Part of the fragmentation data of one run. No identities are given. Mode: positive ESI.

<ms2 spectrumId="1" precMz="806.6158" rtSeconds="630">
<mz_values>184.0534 803.6308 806.6160</mz_values>
<intensity_values>7 8 999</intensity_values>
</ms2>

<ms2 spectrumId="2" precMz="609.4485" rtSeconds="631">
<mz_values>209.1147 325.2007 351.1819 352.1891 353.1992 354.2090 355.2142 357.2260 607.4336 609.4488</mz_values>
<intensity_values>15 20 145 37 189 25 72 31 125 999</intensity_values>
</ms2>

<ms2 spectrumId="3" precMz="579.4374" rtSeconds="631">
<mz_values>323.1870 324.1903 325.1956 341.1978 579.4371</mz_values>
<intensity_values>999 224 33 25 370</intensity_values>
</ms2>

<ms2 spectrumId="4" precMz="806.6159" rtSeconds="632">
<mz_values>124.0595 184.0513 247.1499 323.1868 496.3235 579.4379 803.6262 804.6269 806.6162</mz_values>
<intensity_values>9 8 6 5 6 7 8 5 999</intensity_values>
</ms2>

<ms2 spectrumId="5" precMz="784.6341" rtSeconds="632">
<mz_values>259.2273 276.2548 277.2577 294.2685 328.3105 586.5535 587.5628 588.5632 604.5659 766.6263</mz_values>
<intensity_values>134 999 242 97 188 306 123 105 179 130</intensity_values>
</ms2>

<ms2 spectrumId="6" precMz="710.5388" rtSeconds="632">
<mz_values>165.0694 323.1942 454.2906 455.2933 456.2917 579.4370 607.3864 707.5426 708.5386 710.5388</mz_values>
<intensity_values>24 31 488 158 37 31 15 35 32 999</intensity_values>
</ms2>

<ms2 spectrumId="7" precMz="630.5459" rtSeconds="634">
<mz_values>74.0611 371.2120 373.2237 379.2720 560.5002 561.5045 627.5340 628.4747 628.5053 628.6177</mz_values>
<intensity_values>684 365 695 283 998 496 999 492 517 285</intensity_values>
</ms2>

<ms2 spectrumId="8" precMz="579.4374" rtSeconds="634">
<mz_values>323.1872 324.1907 325.1985 341.1977 579.4373</mz_values>
<intensity_values>999 245 49 27 357</intensity_values>
</ms2>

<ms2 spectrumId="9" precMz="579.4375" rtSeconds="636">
<mz_values>323.1869 324.1905 325.2023 326.2063 341.1967 579.4372</mz_values>
<intensity_values>999 221 190 37 26 498</intensity_values>
</ms2>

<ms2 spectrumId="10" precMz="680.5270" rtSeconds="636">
<mz_values>360.2776 383.2452 399.2436 400.2470 424.2785 425.2817 616.5266 617.5303 677.5359 680.5280</mz_values>
<intensity_values>123 68 221 51 326 77 279 133 48 999</intensity_values>
</ms2>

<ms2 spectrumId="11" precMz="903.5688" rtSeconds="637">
<mz_values>537.2470 538.2554 565.2428 566.2483 607.2540 625.2661 626.2695 885.5608 886.5613 903.5687</mz_values>
<intensity_values>196 431 334 154 217 999 368 239 192 775</intensity_values>
</ms2>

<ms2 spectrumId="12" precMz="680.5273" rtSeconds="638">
<mz_values>360.2780 361.2807 362.2944 383.2467 399.2423 424.2793 425.2840 616.5259 617.5306 680.5262</mz_values>
<intensity_values>136 34 39 45 160 282 83 310 112 999</intensity_values>
</ms2>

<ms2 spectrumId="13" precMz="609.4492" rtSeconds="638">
<mz_values>183.0943 253.1777 254.1819 299.1896 353.1995 354.2027 355.2106 357.2310 607.4344 609.4473</mz_values>
<intensity_values>24 38 25 40 999 230 82 31 247 409</intensity_values>
</ms2>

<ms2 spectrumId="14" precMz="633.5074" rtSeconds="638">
<mz_values>253.1827 299.1865 377.2575 378.2622 379.2713 380.2799 383.2555 630.4928 631.4879 633.5068</mz_values>
<intensity_values>26 25 473 135 104 25 20 28 49 999</intensity_values>
</ms2>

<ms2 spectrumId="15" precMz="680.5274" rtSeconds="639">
<mz_values>360.2780 361.2815 362.2950 424.2795 425.2830 545.4890 616.5281 617.5314 618.5381 680.5270</mz_values>
<intensity_values>167 49 36 362 74 23 329 150 25 999</intensity_values>
</ms2>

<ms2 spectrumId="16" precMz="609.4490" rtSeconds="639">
<mz_values>197.1125 201.1077 253.1803 299.1881 351.1828 353.1985 354.2025 355.2090 607.4344 609.4495</mz_values>
<intensity_values>24 22 28 21 41 999 277 65 193 166</intensity_values>
</ms2>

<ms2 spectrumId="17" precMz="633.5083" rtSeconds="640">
<mz_values>119.0561 253.1797 299.1874 323.1864 377.2574 378.2599 379.2704 630.4979 631.4866 633.5056</mz_values>
<intensity_values>54 70 71 100 492 88 210 49 137 999</intensity_values>
</ms2>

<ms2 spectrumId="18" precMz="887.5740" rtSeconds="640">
<mz_values>531.2376 548.2380 549.2485 591.2587 592.2626 608.2624 609.2694 610.2733 611.2742 887.5732</mz_values>
<intensity_values>71 59 144 645 277 264 999 408 85 692</intensity_values>
</ms2>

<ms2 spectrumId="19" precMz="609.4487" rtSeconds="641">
<mz_values>131.0573 183.0958 253.1822 351.1806 351.2242 353.1990 354.2032 355.2068 607.4301 609.4481</mz_values>
<intensity_values>26 29 31 25 22 999 224 79 124 153</intensity_values>
</ms2>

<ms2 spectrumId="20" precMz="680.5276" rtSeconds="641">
<mz_values>360.2789 361.2857 362.2950 424.2811 425.2800 616.5281 617.5299 677.5372 678.5681 680.5274</mz_values>
<intensity_values>164 47 46 288 87 289 100 66 54 999</intensity_values>
</ms2>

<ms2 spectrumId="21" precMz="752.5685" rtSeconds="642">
<mz_values>203.1600 361.2641 362.2694 392.2871 469.3078 611.5341 694.5416 695.5460 749.5586 752.5767</mz_values>
<intensity_values>64 427 95 121 67 84 221 109 52 999</intensity_values>
</ms2>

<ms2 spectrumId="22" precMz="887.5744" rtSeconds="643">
<mz_values>531.2376 559.2323 591.2590 592.2631 593.2647 608.2625 609.2697 610.2726 869.5634 887.5735</mz_values>
<intensity_values>117 93 999 407 86 158 483 192 108 244</intensity_values>
</ms2>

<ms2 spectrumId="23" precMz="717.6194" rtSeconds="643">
<mz_values>90.0047 108.0176 334.2995 352.3117 353.3147 354.3177 398.3017 416.3123 417.3162 418.3143</mz_values>
<intensity_values>31 226 30 999 228 29 76 911 243 60</intensity_values>
</ms2>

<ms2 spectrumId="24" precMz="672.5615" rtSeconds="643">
<mz_values>90.0047 108.0177 334.2994 352.3116 353.3147 354.3183 398.3020 416.3125 417.3166 418.3143</mz_values>
<intensity_values>32 208 78 999 240 27 56 383 98 24</intensity_values>
</ms2>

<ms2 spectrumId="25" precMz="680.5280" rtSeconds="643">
<mz_values>360.2788 362.2920 424.2808 425.2819 431.2468 616.5297 617.5314 677.5341 678.5325 680.5279</mz_values>
<intensity_values>141 78 353 117 72 274 164 229 120 999</intensity_values>
</ms2>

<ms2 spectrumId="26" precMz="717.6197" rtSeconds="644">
<mz_values>90.0046 108.0177 334.3008 352.3119 353.3148 354.3185 398.3004 416.3125 417.3169 418.3128</mz_values>
<intensity_values>35 255 54 999 260 38 69 860 222 68</intensity_values>
</ms2>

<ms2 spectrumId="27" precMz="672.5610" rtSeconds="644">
<mz_values>90.0052 108.0176 334.2991 352.3117 353.3153 354.3177 398.3015 416.3124 417.3163 418.3109</mz_values>
<intensity_values>30 197 68 999 250 32 43 343 92 22</intensity_values>
</ms2>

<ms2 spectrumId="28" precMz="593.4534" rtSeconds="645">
<mz_values>323.1871 324.1913 325.1938 339.2175 341.1983 590.5168 591.3632 591.4427 591.4889 593.4518</mz_values>
<intensity_values>999 219 47 36 54 58 52 45 87 480</intensity_values>
</ms2>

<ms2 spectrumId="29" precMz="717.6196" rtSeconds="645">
<mz_values>90.0045 108.0182 334.3007 349.1884 352.3115 353.3159 398.3013 416.3123 417.3159 418.3119</mz_values>
<intensity_values>35 268 46 51 999 226 74 798 235 61</intensity_values>
</ms2>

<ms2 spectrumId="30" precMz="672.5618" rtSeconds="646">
<mz_values>108.0179 334.2994 352.3113 353.3152 416.3122 417.3163 604.5232 609.4543 669.5430 670.5555</mz_values>
<intensity_values>172 85 999 273 335 119 119 57 69 71</intensity_values>
</ms2>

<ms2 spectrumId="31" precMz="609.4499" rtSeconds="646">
<mz_values>325.2033 351.2280 353.1997 355.2137 357.2289 363.2761 607.4439 607.4747 607.5262 609.4484</mz_values>
<intensity_values>22 11 57 20 18 19 18 26 25 999</intensity_values>
</ms2>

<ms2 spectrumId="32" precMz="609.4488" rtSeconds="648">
<mz_values>325.2024 353.1993 354.2043 355.2163 357.2288 363.2795 606.5281 607.4697 607.5345 609.4483</mz_values>
<intensity_values>15 61 28 33 47 70 49 65 17 999</intensity_values>
</ms2>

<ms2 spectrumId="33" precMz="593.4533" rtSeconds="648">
<mz_values>323.1869 324.1906 325.1954 341.1977 590.5196 591.5104 593.4528</mz_values>
<intensity_values>999 219 24 26 155 53 396</intensity_values>
</ms2>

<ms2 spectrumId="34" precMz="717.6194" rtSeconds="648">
<mz_values>104.0759 108.0178 349.1879 352.3114 353.3154 369.3410 398.2992 416.3129 417.3148 715.5727</mz_values>
<intensity_values>75 159 334 999 219 61 72 733 223 83</intensity_values>
</ms2>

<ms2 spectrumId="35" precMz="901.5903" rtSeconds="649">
<mz_values>531.2365 563.2659 591.2598 592.2629 622.2799 623.2864 624.2892 869.5634 870.5665 901.5892</mz_values>
<intensity_values>103 129 999 382 86 287 112 162 110 290</intensity_values>
</ms2>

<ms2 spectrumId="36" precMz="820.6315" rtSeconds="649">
<mz_values>184.0529 496.3237 759.5367 760.5349 817.6388 818.6072 820.6317</mz_values>
<intensity_values>8 5 13 5 7 11 999</intensity_values>
</ms2>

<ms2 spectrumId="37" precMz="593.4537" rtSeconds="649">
<mz_values>149.0746 167.0830 289.2060 323.1873 324.1926 337.2035 589.5121 590.5182 591.5204 593.4507</mz_values>
<intensity_values>25 33 30 229 63 33 34 999 279 89</intensity_values>
</ms2>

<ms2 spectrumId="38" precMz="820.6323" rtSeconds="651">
<mz_values>184.0534 613.5499 759.5362 760.5495 761.5341 799.6137 801.5867 817.6130 818.6096 820.6333</mz_values>
<intensity_values>11 7 40 12 8 8 8 24 36 999</intensity_values>
</ms2>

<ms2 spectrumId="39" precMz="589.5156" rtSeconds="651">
<mz_values>295.1037 323.1884 331.2520 332.2528 337.2038 529.4602 586.4510 586.5140 587.5090 589.5172</mz_values>
<intensity_values>12 25 19 10 20 10 38 150 145 999</intensity_values>
</ms2>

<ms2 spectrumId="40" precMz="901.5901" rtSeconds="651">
<mz_values>565.2412 591.2592 592.2657 607.2565 608.2620 624.2683 625.2670 626.2740 627.2420 901.5959</mz_values>
<intensity_values>240 999 442 604 248 218 756 238 280 219</intensity_values>
</ms2>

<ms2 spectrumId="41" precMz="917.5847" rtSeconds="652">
<mz_values>551.2634 552.2684 553.2712 607.2520 639.2818 640.2858 641.2828 830.5753 831.5782 917.5847</mz_values>
<intensity_values>999 545 136 55 513 199 67 96 58 672</intensity_values>
</ms2>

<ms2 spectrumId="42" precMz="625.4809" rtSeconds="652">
<mz_values>279.2138 309.2072 310.2105 369.2288 540.0076 565.4577 566.4606 622.0293 623.0302 625.4773</mz_values>
<intensity_values>66 999 251 142 106 238 107 717 193 99</intensity_values>
</ms2>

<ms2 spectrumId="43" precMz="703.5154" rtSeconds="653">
<mz_values>97.0696 444.3048 447.2441 479.2640 591.3871 592.3894 700.5216 700.5738 701.5474 703.5133</mz_values>
<intensity_values>19 14 21 23 188 58 21 16 44 999</intensity_values>
</ms2>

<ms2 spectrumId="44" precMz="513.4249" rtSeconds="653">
<mz_values>181.0609 228.2153 235.1884 251.1059 256.2482 271.0987 283.2469 356.3810 357.3824 513.4246</mz_values>
<intensity_values>72 83 78 73 100 55 70 101 112 999</intensity_values>
</ms2>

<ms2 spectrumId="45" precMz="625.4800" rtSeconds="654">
<mz_values>279.2160 309.2068 310.2101 369.2294 540.0045 565.4567 566.4603 622.0280 623.0324 625.4814</mz_values>
<intensity_values>52 999 226 93 61 194 87 389 109 66</intensity_values>
</ms2>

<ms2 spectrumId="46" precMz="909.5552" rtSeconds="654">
<mz_values>537.2247 555.2352 556.2384 581.2133 587.2591 613.2438 631.2531 632.2556 633.2632 909.5547</mz_values>
<intensity_values>256 204 103 132 173 185 999 422 101 945</intensity_values>
</ms2>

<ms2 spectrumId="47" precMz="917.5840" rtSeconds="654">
<mz_values>551.2631 552.2676 553.2764 579.2566 607.2541 639.2804 640.2842 641.2693 830.5764 917.5812</mz_values>
<intensity_values>999 545 169 188 240 871 289 147 200 941</intensity_values>
</ms2>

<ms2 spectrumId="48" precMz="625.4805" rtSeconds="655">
<mz_values>309.2071 310.2083 369.2303 477.9885 540.0037 565.4562 566.4646 622.0297 623.0324 625.4754</mz_values>
<intensity_values>639 113 71 85 197 210 80 999 258 98</intensity_values>
</ms2>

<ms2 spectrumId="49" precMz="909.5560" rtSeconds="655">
<mz_values>537.2223 555.2339 581.2148 587.2629 613.2425 614.2457 631.2521 632.2554 633.2574 909.5550</mz_values>
<intensity_values>243 214 135 153 157 99 999 398 110 857</intensity_values>
</ms2>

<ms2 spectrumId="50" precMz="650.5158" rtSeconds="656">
<mz_values>330.2661 331.2695 332.2808 394.2679 395.1778 395.2715 396.1776 586.5152 587.5185 650.5164</mz_values>
<intensity_values>99 30 38 252 121 60 34 347 129 999</intensity_values>
</ms2>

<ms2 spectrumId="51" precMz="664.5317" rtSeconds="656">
<mz_values>344.2832 345.2889 408.2838 409.2865 422.3002 600.5338 601.5333 662.4946 662.5397 664.5309</mz_values>
<intensity_values>120 47 358 102 28 328 139 34 35 999</intensity_values>
</ms2>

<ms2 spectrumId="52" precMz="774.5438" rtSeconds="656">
<mz_values>104.0751 120.9376 163.9854 184.0524 463.2175 633.5202 731.4985 732.5034 772.5757 774.5471</mz_values>
<intensity_values>203 202 501 185 171 395 681 435 999 761</intensity_values>
</ms2>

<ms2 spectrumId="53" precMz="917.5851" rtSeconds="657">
<mz_values>552.2712 565.2448 579.2596 580.2623 607.2544 639.2818 640.2847 885.5578 886.5588 917.5850</mz_values>
<intensity_values>144 130 359 170 239 692 299 428 269 999</intensity_values>
</ms2>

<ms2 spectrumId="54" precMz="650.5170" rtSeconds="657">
<mz_values>330.2661 332.2803 394.2682 395.1777 395.2713 396.2676 586.5164 587.5208 588.5242 650.5157</mz_values>
<intensity_values>163 36 314 172 71 29 443 134 31 999</intensity_values>
</ms2>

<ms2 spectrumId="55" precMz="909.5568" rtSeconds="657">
<mz_values>537.2224 538.2273 555.2361 581.2174 587.2617 613.2433 629.2300 631.2529 632.2571 909.5565</mz_values>
<intensity_values>243 107 217 172 169 184 111 999 473 994</intensity_values>
</ms2>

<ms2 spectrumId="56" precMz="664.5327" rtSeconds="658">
<mz_values>279.1079 408.2865 495.2634 551.3257 552.3292 600.5327 601.5390 661.4810 662.4898 664.5311</mz_values>
<intensity_values>160 265 235 166 122 337 171 165 107 999</intensity_values>
</ms2>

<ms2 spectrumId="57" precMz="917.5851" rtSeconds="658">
<mz_values>552.2723 565.2438 579.2597 580.2645 607.2550 639.2821 640.2848 885.5587 886.5612 917.5844</mz_values>
<intensity_values>174 178 512 261 366 849 367 503 311 999</intensity_values>
</ms2>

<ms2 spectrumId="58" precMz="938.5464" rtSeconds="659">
<mz_values>555.1852 601.2294 602.2317 603.2313 629.2245 630.2287 660.2438 661.2473 879.5321 938.5463</mz_values>
<intensity_values>133 999 529 257 183 98 161 112 112 109</intensity_values>
</ms2>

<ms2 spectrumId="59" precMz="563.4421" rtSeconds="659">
<mz_values>95.0174 105.0394 135.0893 145.0766 267.2517 307.1920 308.1921 309.2010 561.3857 563.4410</mz_values>
<intensity_values>169 25 22 21 24 460 95 23 24 999</intensity_values>
</ms2>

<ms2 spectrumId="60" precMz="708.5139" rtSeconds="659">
<mz_values>439.2005 495.2632 496.2644 551.3267 552.3303 607.3915 608.3943 609.3959 663.4539 664.4598</mz_values>
<intensity_values>147 726 261 999 401 888 358 95 743 357</intensity_values>
</ms2>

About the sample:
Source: Sarcophyton glaucum
MS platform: maXis
Sample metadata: method: C18 reverse phase, ESI positive, maXis; genotype: clade F; material: soft coral tissue, dried; extract: dichloromethane-methanol (1:1); latitude and longitude as deposited: 7.54 N, 134.47 E
Project: Sarcophyton coral samples from Palau
